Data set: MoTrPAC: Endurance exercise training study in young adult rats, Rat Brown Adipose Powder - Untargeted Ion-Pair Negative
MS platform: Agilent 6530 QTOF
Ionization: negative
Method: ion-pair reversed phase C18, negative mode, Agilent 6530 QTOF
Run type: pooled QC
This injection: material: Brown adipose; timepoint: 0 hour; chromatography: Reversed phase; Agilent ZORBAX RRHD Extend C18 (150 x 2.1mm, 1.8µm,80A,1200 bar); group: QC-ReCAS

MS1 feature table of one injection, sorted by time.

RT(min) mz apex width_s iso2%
13.69 533.007 3.1e3 6 -
13.69 593.023 3.0e3 16 -
13.69 718.043 2.9e3 24 -
13.69 774.057 2.7e3 20 -
13.69 680.033 2.6e3 16 -
13.69 559.009 2.4e3 12 -
13.69 459.092 1.8e3 4 -
13.70 391.286 7.7e3 6 -
13.70 1166.696 7.7e3 56 -
13.70 451.306 6.5e3 5 -
13.70 545.012 2.8e3 20 -
13.70 668.025 2.1e3 9 -
13.70 814.061 1.8e3 40 -
13.70 848.068 1.8e3 12 -
13.72 667.028 3.1e3 10 -
13.72 706.051 2.4e3 6 -
13.72 577.014 2.4e3 17 -
13.72 732.046 2.1e3 14 -
13.72 782.059 2.1e3 8 -
13.72 812.030 1.9e3 8 -
13.72 808.055 1.9e3 25 -
13.74 771.054 3.2e3 10 -
13.74 531.011 2.9e3 7 -
13.74 784.061 2.2e3 15 -
13.74 818.063 2.1e3 17 -
13.74 854.053 2.1e3 32 -
13.74 686.048 1.9e3 5 -
13.75 231.944 6.4e3 96 -
13.75 141.017 4.8e3 9 -
13.75 655.016 3.3e3 12 -
13.75 793.055 2.2e3 13 -
13.75 700.033 2.0e3 5 -
13.75 519.004 1.9e3 15 -
13.75 850.065 1.8e3 22 -
13.77 376.235 7.2e3 6 -
13.77 796.497 5.0e3 5 -
13.77 621.362 4.6e3 5 -
13.77 782.479 3.5e3 5 -
13.77 280.159 3.3e3 44 -
13.77 746.039 2.6e3 24 -
13.77 62.988 2.4e3 16 -
13.77 800.068 2.0e3 10 -
13.77 517.314 1.9e3 4 -
13.77 352.245 1.8e3 78 -
13.77 316.153 1.8e3 7 -
13.79 525.343 5.7e3 5 -
13.79 515.314 5.3e3 5 -
13.79 712.412 2.6e3 7 -
13.79 712.047 2.3e3 6 -
13.79 666.026 2.2e3 19 -
13.79 822.063 1.8e3 17 -
13.80 323.187 3.7e3 4 -
13.80 834.057 2.2e3 20 -
13.80 445.304 1.9e3 5 -
13.80 654.026 1.9e3 8 -
13.80 614.021 1.9e3 8 -
13.80 762.050 1.9e3 8 -
13.82 868.065 4.9e3 51 -
13.82 621.020 2.2e3 7 -
13.82 844.064 2.1e3 42 -
13.82 283.264 1.8e3 11 -
13.84 702.033 2.5e3 15 -
13.84 551.007 2.3e3 10 -
13.84 635.013 2.2e3 11 -
13.85 496.306 5.7e3 7 -
13.85 749.056 2.3e3 6 -
13.85 498.294 2.2e3 10 -
13.85 493.329 2.0e3 4 -
13.85 798.053 1.9e3 9 -
13.85 814.043 1.8e3 9 -
13.89 287.121 8.1e3 4 -
13.89 514.360 3.9e3 6 -
13.89 1087.082 2.9e3 4 -
13.89 1002.117 2.6e3 4 -
13.90 1172.077 3.0e3 6 -
13.90 492.257 2.8e3 4 -
13.90 489.284 2.2e3 4 -
13.90 724.036 2.2e3 10 -
13.90 667.015 2.0e3 7 -
13.90 712.036 1.8e3 7 -
13.92 426.261 4.0e3 5 -
13.92 467.287 2.2e3 30 -
13.92 649.013 2.1e3 8 -
13.92 597.009 1.9e3 7 -
13.92 995.976 1.8e3 23 -
13.92 730.033 1.8e3 6 -
13.94 484.276 2.9e3 18 -
13.94 1091.053 1.9e3 13 -
13.94 989.041 1.9e3 7 -
13.94 911.007 1.9e3 5 -
13.94 999.041 1.8e3 7 -
13.95 953.043 4.5e3 58 -
13.95 473.219 4.3e3 10 -
13.95 1039.039 2.4e3 16 -
13.95 1145.056 2.3e3 12 -
13.95 1127.066 2.2e3 8 -
13.95 1183.061 2.2e3 9 -
13.95 1121.053 2.2e3 9 -
13.95 1063.045 1.9e3 6 -
13.95 1191.064 1.9e3 13 -
13.95 1032.059 1.9e3 5 -
13.97 1038.020 4.9e3 41 -
13.97 1135.051 2.7e3 12 -
13.97 1151.051 2.6e3 9 -
13.97 1185.061 2.5e3 11 -
13.97 1017.045 2.2e3 11 -
13.97 1177.065 2.2e3 12 -
13.97 1103.052 2.2e3 12 -
13.97 1171.058 2.2e3 5 -
13.97 1133.056 2.1e3 8 -
13.97 1059.047 2.1e3 9 -
13.97 1077.050 2.0e3 14 -
13.97 1061.045 1.9e3 9 -
13.97 711.029 1.9e3 5 -
13.97 981.960 1.8e3 7 -
13.97 1039.230 1.8e3 9 -
13.97 1043.048 1.8e3 14 -
13.99 1175.061 3.1e3 8 -
13.99 1195.062 2.7e3 14 -
13.99 1071.052 2.7e3 11 -
13.99 1129.055 2.6e3 11 -
13.99 1107.051 2.5e3 12 -
13.99 1143.061 2.4e3 10 -
13.99 1141.052 2.4e3 10 -
13.99 1125.052 2.3e3 12 -
13.99 1163.058 2.2e3 7 -
13.99 1137.057 2.2e3 10 -
13.99 1157.055 2.1e3 13 -
13.99 1109.045 2.1e3 11 -
13.99 1111.051 2.1e3 11 -
13.99 1011.039 2.1e3 12 -
13.99 1095.053 2.0e3 14 -
13.99 1073.045 2.0e3 10 -
13.99 1124.207 1.9e3 6 -
13.99 1067.038 1.8e3 9 -
13.99 1075.046 1.8e3 9 -
14.00 1004.026 1.9e3 11 -
14.00 1001.036 1.8e3 9 -
14.05 1159.015 2.8e3 5 -
14.05 1115.009 2.7e3 5 -
14.07 473.196 2.2e3 7 -
14.07 981.985 2.0e3 6 -
14.09 1105.011 2.6e3 5 -
14.09 456.286 2.3e3 5 -
14.09 1074.023 1.9e3 5 -
14.10 391.277 3.3e3 7 -
14.10 1119.007 3.2e3 9 -
14.10 1006.999 2.8e3 9 -
14.10 1188.019 2.2e3 7 -
14.12 1195.001 3.9e3 33 -
14.12 1038.989 3.2e3 6 -
14.12 1080.988 3.0e3 28 -
14.12 1157.014 2.8e3 9 -
14.12 1128.029 2.4e3 9 -
14.12 948.987 2.3e3 17 -
14.12 1044.996 2.2e3 7 -
14.12 1124.153 2.1e3 21 -
14.12 295.126 2.0e3 9 -
14.12 1090.011 1.8e3 7 -
14.12 1018.016 1.8e3 7 -
14.14 315.239 6.2e3 5 -
14.14 1170.998 3.6e3 32 -
14.14 1151.002 3.5e3 32 -
14.14 1165.000 3.5e3 32 -
14.14 1101.009 3.1e3 9 -
14.14 1032.990 3.0e3 30 -
14.14 1036.993 3.0e3 37 -
14.14 1124.995 2.9e3 5 -
14.14 997.002 2.7e3 12 -
14.14 1031.007 2.7e3 8 -
14.14 954.209 2.4e3 18 -
14.15 1116.995 3.8e3 27 -
14.15 1168.999 3.4e3 30 -
14.15 1104.996 3.2e3 30 -
14.15 1058.994 3.2e3 28 -
14.15 1064.994 3.0e3 34 -
14.15 1034.994 3.0e3 29 -
14.15 1133.015 2.9e3 9 -
14.15 1074.995 2.8e3 32 -
14.15 1108.023 2.4e3 9 -
14.17 1112.998 3.6e3 35 -
14.17 1128.999 3.4e3 31 -
14.17 1177.003 3.2e3 34 -
14.17 1040.992 3.2e3 30 -
14.17 1072.015 2.6e3 20 -
14.17 1014.013 2.2e3 10 -
14.17 930.987 1.9e3 35 -
14.19 1062.988 3.3e3 16 -
14.19 1158.997 3.3e3 33 -
14.19 1072.994 3.3e3 32 -
14.19 1086.995 3.2e3 30 -
14.19 1092.998 3.0e3 31 -
14.19 984.981 2.7e3 37 -
14.19 998.989 2.7e3 20 -
14.19 944.988 2.1e3 14 -
14.19 932.988 2.1e3 37 -
14.19 225.916 2.1e3 25 -
14.19 940.985 2.0e3 16 -
14.19 783.046 1.9e3 24 -
14.20 1148.998 3.6e3 24 -
14.20 1114.995 3.4e3 28 -
14.20 1084.999 3.4e3 29 -
14.20 1070.997 3.4e3 32 -
14.20 1161.001 3.3e3 38 -
14.20 1178.998 3.3e3 32 -
14.20 1126.996 3.1e3 35 -
14.20 1063.004 3.0e3 20 -
14.20 954.001 2.8e3 37 -
14.20 1006.989 2.7e3 34 -
14.20 269.198 2.5e3 3 -
14.20 992.999 2.2e3 13 -
14.20 468.264 2.1e3 23 -
14.20 928.987 1.9e3 34 -
14.20 916.984 1.8e3 27 -
14.22 231.934 6.2e3 36 -
14.22 1167.000 4.1e3 29 -
14.22 283.123 4.1e3 8 -
14.22 1124.990 3.6e3 23 -
14.22 1191.001 3.5e3 28 -
14.22 1149.001 3.4e3 12 -
14.22 1096.996 3.3e3 27 -
14.22 1152.995 3.2e3 32 -
14.22 1155.003 3.2e3 32 -
14.22 1042.992 3.0e3 32 -
14.22 1068.994 3.0e3 32 -
14.22 1028.990 2.9e3 31 -
14.22 694.924 2.8e3 5 -
14.22 1120.013 2.6e3 7 -
14.22 1026.996 2.5e3 10 -
14.22 1002.992 2.4e3 34 -
14.22 946.003 2.3e3 15 -
14.22 972.986 2.2e3 12 -
14.22 919.993 1.9e3 8 -
14.24 316.908 7.0e3 34 -
14.24 1037.983 5.9e3 35 -
14.24 868.022 4.4e3 21 -
14.24 1163.001 4.0e3 32 -
14.24 1187.003 3.5e3 31 -
14.24 1189.003 3.5e3 29 -
14.24 1131.002 3.5e3 30 99
14.24 1176.019 3.4e3 21 -
14.24 553.276 3.3e3 4 -
14.24 1011.998 3.3e3 37 -
14.24 415.334 3.0e3 11 -
14.24 1056.992 2.8e3 35 -
14.24 998.001 2.8e3 12 -
14.24 896.960 2.6e3 21 -
14.24 972.003 2.5e3 28 -
14.24 968.986 2.4e3 20 -
14.24 825.981 2.4e3 16 -
14.25 1156.998 3.5e3 29 -
14.25 1175.000 3.5e3 30 -
14.25 1140.997 3.5e3 30 -
14.25 1120.998 3.2e3 35 -
14.25 1088.005 3.2e3 45 -
14.25 1100.995 3.2e3 28 -
14.25 1026.984 3.0e3 7 -
14.25 1004.991 2.7e3 31 -
14.25 1020.990 2.5e3 30 -
14.25 986.988 2.2e3 31 -
14.25 512.285 1.9e3 30 -
14.27 293.199 8.0e3 9 -
14.27 952.996 6.0e3 23 -
14.27 132.919 4.6e3 47 -
14.27 1108.995 3.9e3 31 -
14.27 1090.003 3.7e3 29 -
14.27 1039.999 3.6e3 38 -
14.27 1126.008 3.5e3 42 -
14.27 1182.998 3.5e3 31 109
14.27 1078.994 3.4e3 24 -
14.27 1088.992 3.3e3 35 -
14.27 1176.993 3.3e3 8 -
14.27 1180.014 3.2e3 40 -
14.27 1094.996 3.1e3 36 -
14.27 1140.021 3.1e3 23 -
14.27 1032.004 3.0e3 37 -
14.27 1010.992 3.0e3 31 -
14.27 311.208 2.9e3 10 -
14.27 975.999 2.8e3 35 -
14.27 994.986 2.8e3 28 -
14.27 1008.993 2.6e3 30 -
14.27 951.994 2.5e3 30 -
14.27 976.987 2.4e3 15 -
14.27 402.281 2.3e3 39 -
14.27 962.996 2.2e3 18 -
14.27 960.988 2.1e3 20 -
14.27 542.291 1.9e3 13 -
14.27 904.989 1.8e3 21 -
14.29 434.267 6.2e3 5 -
14.29 1173.000 3.6e3 33 -
14.29 380.188 3.5e3 5 -
14.29 1160.005 3.5e3 35 -
14.29 1193.001 3.5e3 31 -
14.29 1072.005 3.4e3 33 -
14.29 1102.995 3.3e3 34 -
14.29 989.997 3.3e3 40 -
14.29 1066.993 3.2e3 35 -
14.29 1030.988 2.6e3 12 -
14.29 910.964 2.6e3 17 -
14.29 990.987 2.6e3 26 -
14.29 966.989 2.5e3 24 -
14.29 992.990 2.3e3 31 -
14.29 352.231 2.1e3 28 -
14.29 399.303 1.8e3 20 -
14.30 484.254 4.4e3 25 -
14.30 1128.007 4.1e3 38 -
14.30 1142.996 3.6e3 31 100
14.30 1118.007 3.4e3 39 -
14.30 1196.011 3.4e3 41 -
14.30 1118.996 3.3e3 24 -
14.30 1060.995 3.1e3 27 -
14.30 1046.002 3.1e3 26 -
14.30 1016.992 2.7e3 20 103
14.30 1000.006 2.6e3 20 -
14.30 115.917 2.6e3 53 -
14.30 988.991 2.3e3 29 -
14.30 919.992 2.3e3 29 -
14.30 941.996 2.1e3 29 -
14.30 974.984 2.1e3 25 -
14.30 811.970 2.0e3 21 -
14.30 126.983 1.8e3 6 -
14.32 572.286 5.5e3 29 24
14.32 456.288 4.6e3 4 -
14.32 1124.004 3.7e3 37 -
14.32 1116.004 3.6e3 40 -
14.32 1136.997 3.5e3 31 -
14.32 1106.996 3.4e3 31 -
14.32 1138.996 3.2e3 33 -
14.32 1096.006 3.2e3 42 -
14.32 1172.013 3.2e3 38 -
14.32 1076.993 3.0e3 32 -
14.32 1088.980 3.0e3 14 -
14.32 1054.995 2.9e3 32 -
14.32 1022.992 2.8e3 27 97
14.32 959.996 2.7e3 37 -
14.32 978.988 2.3e3 33 -
14.32 938.991 1.9e3 19 -
14.32 954.995 1.9e3 40 -
14.32 946.980 1.9e3 13 -
14.34 266.201 4.6e3 5 -
14.34 1080.006 3.6e3 39 -
14.34 1181.002 3.4e3 33 -
14.34 1194.012 3.3e3 39 -
14.34 1098.005 3.2e3 41 -
14.34 1034.001 3.2e3 42 -
14.34 1132.011 3.1e3 26 -
14.34 1082.994 3.0e3 28 -
14.34 329.194 2.9e3 5 -
14.34 1009.997 2.7e3 21 -
14.34 1014.990 2.7e3 31 -
14.34 986.003 2.7e3 18 -
14.34 993.995 2.5e3 38 -
14.34 943.990 2.5e3 24 -
14.34 955.997 2.3e3 38 -
14.34 967.998 2.3e3 39 -
14.34 945.989 2.2e3 21 -
14.34 929.994 2.0e3 37 -
14.34 962.979 2.0e3 11 -
14.35 451.287 4.6e3 5 -
14.35 1188.011 3.6e3 27 -
14.35 1110.999 3.6e3 32 -
14.35 1150.008 3.6e3 33 -
14.35 391.271 3.6e3 5 -
14.35 1100.008 3.6e3 35 -
14.35 1044.003 3.4e3 24 -
14.35 1076.009 3.3e3 24 -
14.35 1056.002 3.2e3 38 -
14.35 1168.013 3.2e3 42 -
14.35 1050.994 3.1e3 34 94
14.35 998.007 3.1e3 8 -
14.35 1010.001 2.9e3 28 -
14.35 1048.991 2.8e3 33 -
14.35 957.998 2.7e3 35 -
14.35 973.995 2.6e3 33 -
14.35 498.275 2.1e3 23 -
14.35 925.996 2.1e3 40 -
14.37 744.922 4.3e3 4 -
14.37 980.983 3.9e3 33 -
14.37 1092.001 3.7e3 28 -
14.37 1152.008 3.7e3 37 -
14.37 1102.005 3.5e3 40 -
14.37 1106.006 3.3e3 39 -
14.37 1174.008 3.3e3 41 -
14.37 1134.997 3.3e3 33 -
14.37 1120.006 3.1e3 35 -
14.37 1054.003 3.1e3 36 -
14.37 1022.002 3.0e3 38 -
14.37 1075.996 2.9e3 13 -
14.37 1000.989 2.6e3 30 -
14.37 964.985 2.5e3 27 -
14.37 958.986 2.4e3 27 -
14.37 972.981 2.0e3 11 -
14.37 923.993 1.9e3 30 -
14.37 586.300 1.9e3 19 -
14.37 901.991 1.8e3 38 -
14.39 1074.003 3.8e3 37 -
14.39 605.032 3.6e3 5 -
14.39 1192.012 3.4e3 23 -
14.39 690.005 3.4e3 3 -
14.39 1182.013 3.4e3 43 -
